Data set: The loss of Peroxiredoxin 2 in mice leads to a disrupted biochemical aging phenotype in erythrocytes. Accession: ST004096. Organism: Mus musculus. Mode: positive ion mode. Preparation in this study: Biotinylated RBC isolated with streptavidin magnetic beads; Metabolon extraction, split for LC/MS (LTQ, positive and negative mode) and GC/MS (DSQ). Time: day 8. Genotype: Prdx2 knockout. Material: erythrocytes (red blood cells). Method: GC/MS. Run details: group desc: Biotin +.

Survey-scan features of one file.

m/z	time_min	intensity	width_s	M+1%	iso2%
135.1	13.17	7.0e4	6	-	-
67.0	13.17	9.5e4	2	-	-
93.1	13.18	9.2e4	1	-	-
75.1	13.19	2.1e5	5	-	-
205.4	13.19	7.4e4	1	-	-
343.0	13.19	6.0e4	1	-	-
267.1	13.20	5.9e4	1	-	-
209.1	13.21	1.3e5	13	-	-
299.1	13.23	8.4e4	4	-	-
340.7	13.25	9.3e4	4	-	-
221.1	13.26	1.2e5	3	-	-
222.2	13.26	9.0e4	1	-	-
221.2	13.26	1.6e5	2	-	-
282.1	13.26	1.0e5	3	-	-
355.2	13.26	8.0e4	2	-	-
205.7	13.27	9.2e4	5	-	-
209.2	13.27	8.4e4	3	-	-
429.1	13.27	6.3e4	4	-	-
193.1	13.27	1.2e5	4	-	-
205.3	13.27	6.0e4	4	-	-
95.4	13.28	9.4e4	2	-	-
325.1	13.29	7.0e4	2	-	-
283.2	13.29	6.9e4	4	-	-
133.2	13.29	6.5e4	2	-	-
55.2	13.29	6.3e4	8	-	-
204.9	13.30	8.0e4	2	-	-
280.7	13.31	1.3e5	3	-	-
281.5	13.31	8.3e4	2	-	-
267.2	13.32	8.9e4	3	-	-
96.2	13.33	1.3e5	1	-	-
59.1	13.33	6.2e4	3	-	-
324.9	13.33	8.3e4	1	-	-
190.6	13.34	6.8e4	4	-	-
131.0	13.34	7.6e4	2	-	-
205.2	13.34	7.2e4	4	-	-
66.0	13.34	6.1e4	2	-	-
135.2	13.35	6.7e4	4	-	-
146.8	13.36	2.1e5	2	-	-
206.0	13.36	9.7e4	2	-	-
72.4	13.37	1.7e5	2	-	-
